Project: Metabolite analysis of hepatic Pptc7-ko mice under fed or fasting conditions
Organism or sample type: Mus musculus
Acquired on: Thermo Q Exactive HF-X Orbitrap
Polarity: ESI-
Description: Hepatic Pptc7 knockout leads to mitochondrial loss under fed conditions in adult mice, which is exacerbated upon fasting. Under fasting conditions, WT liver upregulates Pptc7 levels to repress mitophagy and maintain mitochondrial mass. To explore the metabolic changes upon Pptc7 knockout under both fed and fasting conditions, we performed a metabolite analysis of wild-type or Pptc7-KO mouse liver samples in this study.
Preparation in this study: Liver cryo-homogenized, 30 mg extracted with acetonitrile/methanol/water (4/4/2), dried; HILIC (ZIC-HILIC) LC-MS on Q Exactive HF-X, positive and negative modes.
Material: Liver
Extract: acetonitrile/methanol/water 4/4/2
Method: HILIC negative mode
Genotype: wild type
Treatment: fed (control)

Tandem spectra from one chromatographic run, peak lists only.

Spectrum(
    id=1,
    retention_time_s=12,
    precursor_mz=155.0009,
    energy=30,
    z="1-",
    data={
    59.0127: 100
}
)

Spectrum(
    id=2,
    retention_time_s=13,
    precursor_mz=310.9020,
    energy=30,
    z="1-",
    data={
    274.8809: 100,
    292.8915: 57
}
)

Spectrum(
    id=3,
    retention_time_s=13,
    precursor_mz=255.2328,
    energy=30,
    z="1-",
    data={
    154.9466: 14,
    172.9573: 14,
    176.9289: 1,
    194.9392: 2,
    236.8956: 1,
    255.2329: 100
}
)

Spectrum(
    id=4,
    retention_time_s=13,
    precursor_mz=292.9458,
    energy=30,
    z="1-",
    data={
    232.9246: 17,
    274.8810: 100
}
)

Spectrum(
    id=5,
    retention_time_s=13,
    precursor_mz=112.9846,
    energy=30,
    data={
    68.9946: 100,
    112.9845: 9
}
)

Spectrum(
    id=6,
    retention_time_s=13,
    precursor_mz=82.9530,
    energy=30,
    data={
    66.9581: 4,
    82.9531: 100
}
)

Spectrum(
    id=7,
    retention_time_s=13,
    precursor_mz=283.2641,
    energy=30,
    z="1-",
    data={
    283.1103: 1,
    283.2640: 100
}
)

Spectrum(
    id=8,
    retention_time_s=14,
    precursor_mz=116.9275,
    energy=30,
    data={
    73.0284: 1,
    99.9247: 10,
    116.9276: 100
}
)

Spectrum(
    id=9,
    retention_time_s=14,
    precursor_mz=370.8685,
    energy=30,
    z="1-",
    data={
    274.8806: 2,
    292.8916: 2,
    352.8579: 19,
    370.8686: 100
}
)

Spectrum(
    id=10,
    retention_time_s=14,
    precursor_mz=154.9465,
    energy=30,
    data={
    59.0127: 100,
    154.9465: 28
}
)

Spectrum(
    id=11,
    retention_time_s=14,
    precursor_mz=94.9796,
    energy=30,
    data={
    76.9690: 100,
    79.9563: 5,
    94.9796: 61
}
)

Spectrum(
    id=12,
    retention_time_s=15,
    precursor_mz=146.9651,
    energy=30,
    data={
    61.9872: 100
}
)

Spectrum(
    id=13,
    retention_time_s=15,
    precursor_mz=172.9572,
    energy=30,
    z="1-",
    data={
    154.9465: 100,
    172.9572: 13
}
)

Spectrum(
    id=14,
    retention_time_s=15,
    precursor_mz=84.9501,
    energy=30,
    data={
    68.9552: 3,
    84.9502: 100
}
)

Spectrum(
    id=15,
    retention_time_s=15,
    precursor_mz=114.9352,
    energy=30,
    data={
    71.0127: 1,
    71.0492: 1,
    97.9303: 3,
    114.9354: 100
}
)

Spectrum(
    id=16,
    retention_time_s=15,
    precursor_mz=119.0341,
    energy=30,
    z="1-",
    data={
    61.9873: 26,
    79.9563: 100
}
)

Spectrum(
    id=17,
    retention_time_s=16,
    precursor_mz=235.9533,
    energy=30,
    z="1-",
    data={
    59.0128: 12,
    61.9873: 100,
    217.9091: 14
}
)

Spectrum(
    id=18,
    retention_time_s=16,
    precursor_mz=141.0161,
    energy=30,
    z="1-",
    data={
    59.0127: 100,
    141.0199: 18
}
)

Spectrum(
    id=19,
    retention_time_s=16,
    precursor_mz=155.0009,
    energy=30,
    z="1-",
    data={
    59.0127: 100
}
)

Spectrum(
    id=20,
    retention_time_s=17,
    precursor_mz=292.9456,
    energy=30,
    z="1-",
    data={
    232.9245: 18,
    274.8809: 100
}
)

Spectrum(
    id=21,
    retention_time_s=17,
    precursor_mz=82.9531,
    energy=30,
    data={
    66.9581: 4,
    82.9531: 100
}
)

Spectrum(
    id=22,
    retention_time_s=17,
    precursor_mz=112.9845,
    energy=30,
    data={
    68.9947: 100,
    112.9846: 8
}
)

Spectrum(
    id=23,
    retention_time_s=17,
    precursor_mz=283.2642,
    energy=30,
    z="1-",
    data={
    282.9538: 1,
    283.1108: 1,
    283.2642: 100
}
)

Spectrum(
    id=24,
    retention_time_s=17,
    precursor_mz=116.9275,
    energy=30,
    data={
    73.0284: 1,
    99.9248: 10,
    116.9276: 100
}
)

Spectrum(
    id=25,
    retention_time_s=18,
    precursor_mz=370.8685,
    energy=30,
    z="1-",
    data={
    274.8806: 1,
    292.8914: 2,
    352.8579: 21,
    370.8686: 100
}
)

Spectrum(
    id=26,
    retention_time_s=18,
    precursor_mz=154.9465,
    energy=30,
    data={
    59.0128: 100,
    154.9465: 30
}
)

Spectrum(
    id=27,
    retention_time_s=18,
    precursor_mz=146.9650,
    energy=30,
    data={
    61.9873: 100
}
)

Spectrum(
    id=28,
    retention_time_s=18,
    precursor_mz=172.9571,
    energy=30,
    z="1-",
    data={
    154.9465: 100,
    172.9572: 13
}
)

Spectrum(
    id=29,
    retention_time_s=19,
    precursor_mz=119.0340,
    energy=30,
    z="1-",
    data={
    61.9873: 25,
    79.9563: 100
}
)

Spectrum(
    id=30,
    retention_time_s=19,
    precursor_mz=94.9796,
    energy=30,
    data={
    76.9690: 100,
    79.9564: 6,
    94.9797: 61
}
)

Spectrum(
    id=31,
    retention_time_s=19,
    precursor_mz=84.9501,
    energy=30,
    data={
    57.9923: 1,
    68.9552: 3,
    84.9501: 100
}
)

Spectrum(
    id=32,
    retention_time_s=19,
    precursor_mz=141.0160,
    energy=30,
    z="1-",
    data={
    59.0127: 100,
    141.0200: 18
}
)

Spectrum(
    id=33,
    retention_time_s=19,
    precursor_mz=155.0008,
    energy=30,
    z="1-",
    data={
    59.0127: 100
}
)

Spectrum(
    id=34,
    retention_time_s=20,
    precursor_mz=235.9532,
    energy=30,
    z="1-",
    data={
    59.0127: 11,
    61.9872: 100,
    217.9091: 15
}
)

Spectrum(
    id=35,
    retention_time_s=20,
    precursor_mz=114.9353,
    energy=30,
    data={
    59.0127: 1,
    71.0127: 1,
    71.0492: 2,
    97.9303: 2,
    114.9353: 100
}
)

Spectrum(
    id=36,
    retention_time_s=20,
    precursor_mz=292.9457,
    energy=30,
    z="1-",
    data={
    232.9244: 16,
    274.8808: 100
}
)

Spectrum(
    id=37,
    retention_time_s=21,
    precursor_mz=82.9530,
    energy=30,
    data={
    66.9581: 4,
    82.9531: 100
}
)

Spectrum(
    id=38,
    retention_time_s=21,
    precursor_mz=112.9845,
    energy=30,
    data={
    68.9947: 100,
    112.9846: 8
}
)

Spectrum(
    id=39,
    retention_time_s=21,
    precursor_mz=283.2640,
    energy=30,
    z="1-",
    data={
    282.9558: 1,
    283.1104: 1,
    283.2641: 100
}
)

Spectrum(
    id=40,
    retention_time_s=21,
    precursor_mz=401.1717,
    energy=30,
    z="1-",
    data={
    194.0816: 35,
    401.1717: 100
}
)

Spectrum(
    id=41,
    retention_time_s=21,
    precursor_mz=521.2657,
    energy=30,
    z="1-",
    data={
    220.0973: 1,
    458.2700: 3,
    475.2719: 1,
    521.2659: 100
}
)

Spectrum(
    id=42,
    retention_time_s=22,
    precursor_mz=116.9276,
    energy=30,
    data={
    73.0283: 1,
    99.9248: 11,
    116.9276: 100
}
)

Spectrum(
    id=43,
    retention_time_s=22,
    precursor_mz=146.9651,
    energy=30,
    data={
    61.9873: 100
}
)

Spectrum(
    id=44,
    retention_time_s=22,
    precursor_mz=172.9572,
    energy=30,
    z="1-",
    data={
    154.9466: 100,
    172.9572: 14
}
)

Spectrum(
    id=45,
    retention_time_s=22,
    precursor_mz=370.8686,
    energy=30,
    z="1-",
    data={
    274.8806: 1,
    292.8914: 2,
    352.8580: 19,
    370.8686: 100
}
)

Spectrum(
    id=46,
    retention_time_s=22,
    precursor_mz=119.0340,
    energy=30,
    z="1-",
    data={
    61.9873: 22,
    79.9563: 100,
    94.0288: 5
}
)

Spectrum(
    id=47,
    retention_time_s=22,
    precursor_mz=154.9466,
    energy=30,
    data={
    59.0127: 100,
    154.9466: 26
}
)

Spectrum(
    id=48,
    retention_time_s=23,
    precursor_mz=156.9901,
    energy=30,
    data={
    59.0127: 100
}
)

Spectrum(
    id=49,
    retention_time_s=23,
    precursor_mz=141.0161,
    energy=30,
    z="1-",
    data={
    59.0127: 100,
    141.0198: 19
}
)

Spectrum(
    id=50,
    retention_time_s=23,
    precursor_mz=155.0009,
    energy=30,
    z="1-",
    data={
    59.0127: 100
}
)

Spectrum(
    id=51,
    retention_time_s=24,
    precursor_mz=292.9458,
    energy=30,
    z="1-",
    data={
    232.9244: 18,
    274.8808: 100
}
)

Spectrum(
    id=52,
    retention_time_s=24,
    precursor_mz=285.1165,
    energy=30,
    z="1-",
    data={
    285.1166: 100,
    285.2704: 2
}
)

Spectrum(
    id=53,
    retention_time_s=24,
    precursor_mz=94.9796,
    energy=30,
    data={
    76.9690: 100,
    79.9563: 5,
    94.9797: 63
}
)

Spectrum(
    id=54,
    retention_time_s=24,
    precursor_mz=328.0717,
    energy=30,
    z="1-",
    data={
    80.9642: 8,
    188.1107: 100,
    328.0715: 17
}
)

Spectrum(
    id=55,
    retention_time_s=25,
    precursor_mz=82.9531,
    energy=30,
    data={
    66.9581: 4,
    82.9531: 100
}
)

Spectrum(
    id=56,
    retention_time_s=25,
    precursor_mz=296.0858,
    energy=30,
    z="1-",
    data={
    61.9873: 10,
    79.9563: 11,
    235.9196: 9,
    277.8766: 100
}
)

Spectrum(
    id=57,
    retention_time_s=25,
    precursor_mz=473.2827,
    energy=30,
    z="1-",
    data={
    457.2501: 1,
    473.2825: 100
}
)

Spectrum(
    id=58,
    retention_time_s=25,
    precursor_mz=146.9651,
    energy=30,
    data={
    61.9872: 100
}
)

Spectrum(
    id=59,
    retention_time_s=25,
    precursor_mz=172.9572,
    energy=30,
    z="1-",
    data={
    154.9465: 100,
    172.9572: 14
}
)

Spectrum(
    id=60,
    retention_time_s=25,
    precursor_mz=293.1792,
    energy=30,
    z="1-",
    data={
    96.9591: 11,
    232.9244: 3,
    274.8809: 14,
    293.1792: 100
}
)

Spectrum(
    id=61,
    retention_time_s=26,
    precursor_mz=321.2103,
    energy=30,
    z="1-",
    data={
    96.9591: 9,
    321.2103: 100
}
)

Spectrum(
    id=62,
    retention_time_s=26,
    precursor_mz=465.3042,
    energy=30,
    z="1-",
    data={
    96.9590: 19,
    465.3040: 100
}
)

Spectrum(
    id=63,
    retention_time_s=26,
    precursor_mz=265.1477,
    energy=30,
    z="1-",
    data={
    96.9591: 16,
    265.1478: 100
}
)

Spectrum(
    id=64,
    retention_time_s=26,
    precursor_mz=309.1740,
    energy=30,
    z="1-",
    data={
    96.9591: 6,
    309.1739: 100
}
)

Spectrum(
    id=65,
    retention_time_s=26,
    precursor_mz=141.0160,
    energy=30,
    data={
    59.0127: 100,
    141.0198: 24
}
)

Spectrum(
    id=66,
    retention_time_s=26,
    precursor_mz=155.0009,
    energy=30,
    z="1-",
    data={
    59.0127: 100
}
)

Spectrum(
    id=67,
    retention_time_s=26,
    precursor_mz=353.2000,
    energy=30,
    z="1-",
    data={
    96.9591: 5,
    353.2001: 100
}
)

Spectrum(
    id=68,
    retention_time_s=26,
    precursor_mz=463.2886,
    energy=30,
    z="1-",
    data={
    96.9591: 75,
    463.2889: 100
}
)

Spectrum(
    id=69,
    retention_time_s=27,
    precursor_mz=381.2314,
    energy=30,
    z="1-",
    data={
    79.9563: 1,
    95.9512: 1,
    96.9591: 4,
    152.9855: 1,
    172.1335: 3,
    227.2013: 3,
    381.2315: 100
}
)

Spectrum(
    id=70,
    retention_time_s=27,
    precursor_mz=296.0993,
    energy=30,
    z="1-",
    data={
    126.1278: 16,
    172.1335: 100
}
)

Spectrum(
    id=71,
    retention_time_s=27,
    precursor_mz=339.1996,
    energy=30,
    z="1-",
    data={
    339.1997: 100
}
)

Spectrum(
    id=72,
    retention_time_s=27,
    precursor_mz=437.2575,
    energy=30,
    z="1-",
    data={
    152.9855: 37,
    283.2643: 100,
    437.2578: 54
}
)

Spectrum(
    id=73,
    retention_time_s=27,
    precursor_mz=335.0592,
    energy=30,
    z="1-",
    data={
    79.9563: 18,
    80.9641: 10,
    121.0285: 9,
    200.9859: 3,
    255.1026: 56,
    335.0596: 100
}
)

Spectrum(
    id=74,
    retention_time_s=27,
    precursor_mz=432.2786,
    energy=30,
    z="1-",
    data={
    96.9591: 21,
    432.2788: 100
}
)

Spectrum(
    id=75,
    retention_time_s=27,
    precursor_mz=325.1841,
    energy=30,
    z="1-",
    data={
    183.0105: 1,
    325.1842: 100
}
)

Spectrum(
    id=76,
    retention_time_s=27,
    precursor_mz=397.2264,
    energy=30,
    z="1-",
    data={
    96.9591: 4,
    254.9060: 1,
    314.8739: 1,
    397.2270: 100
}
)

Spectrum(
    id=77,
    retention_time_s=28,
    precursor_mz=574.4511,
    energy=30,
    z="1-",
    data={
    574.4514: 100
}
)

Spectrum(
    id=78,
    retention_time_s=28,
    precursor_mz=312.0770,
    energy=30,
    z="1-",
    data={
    96.9591: 10,
    172.1335: 16,
    188.1108: 100,
    220.0831: 6,
    275.8803: 5
}
)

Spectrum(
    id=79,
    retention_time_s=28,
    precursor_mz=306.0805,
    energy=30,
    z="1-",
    data={
    165.9783: 100
}
)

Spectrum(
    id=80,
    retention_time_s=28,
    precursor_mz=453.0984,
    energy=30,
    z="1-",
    data={
    79.9563: 22,
    96.9591: 95,
    98.9549: 42,
    255.2327: 100,
    257.2386: 24,
    275.0656: 27,
    277.0602: 42,
    330.9495: 37,
    375.2178: 23,
    436.8043: 66
}
)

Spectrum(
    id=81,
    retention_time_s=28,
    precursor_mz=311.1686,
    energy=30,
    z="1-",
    data={
    183.0116: 1,
    274.8810: 1,
    292.8914: 1,
    311.1687: 100
}
)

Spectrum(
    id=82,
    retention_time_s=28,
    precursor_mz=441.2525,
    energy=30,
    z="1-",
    data={
    96.9592: 5,
    358.8924: 1,
    425.0751: 1,
    441.2527: 100
}
)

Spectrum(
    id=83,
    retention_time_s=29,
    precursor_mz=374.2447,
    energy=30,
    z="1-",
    data={
    373.7769: 1,
    374.2449: 100
}
)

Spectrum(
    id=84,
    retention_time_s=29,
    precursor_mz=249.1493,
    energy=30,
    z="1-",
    data={
    205.1593: 5,
    249.1495: 100
}
)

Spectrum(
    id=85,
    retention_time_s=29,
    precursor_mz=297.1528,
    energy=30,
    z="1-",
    data={
    173.1367: 1,
    183.0110: 1,
    188.1107: 4,
    189.1143: 12,
    253.1228: 1,
    281.0162: 1,
    297.1528: 100
}
)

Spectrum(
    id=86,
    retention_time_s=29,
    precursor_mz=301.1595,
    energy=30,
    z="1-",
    data={
    217.0717: 5,
    283.0640: 1,
    283.2058: 1,
    285.1345: 3,
    286.1359: 5,
    301.1606: 100
}
)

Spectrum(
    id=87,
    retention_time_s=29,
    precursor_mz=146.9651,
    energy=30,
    data={
    61.9873: 100
}
)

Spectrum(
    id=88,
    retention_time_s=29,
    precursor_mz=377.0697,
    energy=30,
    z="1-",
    data={
    297.1131: 100,
    377.0701: 87
}
)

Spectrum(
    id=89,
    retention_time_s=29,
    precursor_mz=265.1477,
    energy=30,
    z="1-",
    data={
    96.9591: 18,
    265.1478: 100
}
)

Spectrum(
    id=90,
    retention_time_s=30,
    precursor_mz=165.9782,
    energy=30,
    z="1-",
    data={
    134.0060: 2,
    165.9783: 100
}
)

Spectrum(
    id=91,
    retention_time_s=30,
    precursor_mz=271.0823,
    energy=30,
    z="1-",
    data={
    99.0806: 3,
    121.1013: 23,
    139.1120: 70,
    165.0914: 34,
    181.0863: 13,
    183.1020: 15,
    199.0970: 4,
    209.0814: 19,
    227.0920: 4,
    271.0824: 100
}
)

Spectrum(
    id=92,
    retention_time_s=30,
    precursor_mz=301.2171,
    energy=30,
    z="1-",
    data={
    217.0719: 1,
    283.2067: 2,
    286.1358: 1,
    301.2173: 100
}
)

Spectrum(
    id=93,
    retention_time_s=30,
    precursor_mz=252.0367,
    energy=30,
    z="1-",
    data={
    128.0707: 100
}
)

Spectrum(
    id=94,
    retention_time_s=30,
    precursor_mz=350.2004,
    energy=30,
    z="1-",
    data={
    80.9641: 1,
    96.9591: 24,
    136.0217: 5,
    150.0010: 1,
    165.9781: 1,
    182.0097: 7,
    270.0489: 8,
    271.0976: 2,
    336.0304: 1,
    350.2005: 100
}
)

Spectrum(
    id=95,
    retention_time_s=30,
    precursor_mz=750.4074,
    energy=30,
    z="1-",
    data={
    61.9872: 100
}
)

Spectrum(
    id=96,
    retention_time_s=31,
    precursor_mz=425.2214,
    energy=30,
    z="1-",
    data={
    96.9591: 22,
    170.9959: 1,
    271.2281: 1,
    351.1844: 2,
    425.2215: 100
}
)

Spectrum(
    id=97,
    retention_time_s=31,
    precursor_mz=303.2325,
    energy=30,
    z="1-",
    data={
    302.8917: 1,
    303.2328: 100
}
)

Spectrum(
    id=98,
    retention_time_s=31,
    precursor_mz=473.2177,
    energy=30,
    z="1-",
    data={
    59.0127: 100
}
)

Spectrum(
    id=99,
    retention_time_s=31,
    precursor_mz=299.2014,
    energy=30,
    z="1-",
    data={
    299.2015: 100
}
)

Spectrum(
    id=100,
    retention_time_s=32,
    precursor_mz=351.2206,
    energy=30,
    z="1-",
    data={
    79.9563: 6,
    80.9641: 4,
    94.9798: 4,
    96.9591: 5,
    199.0066: 4,
    255.2329: 5,
    269.0455: 4,
    271.0974: 27,
    336.0309: 16,
    351.2210: 100
}
)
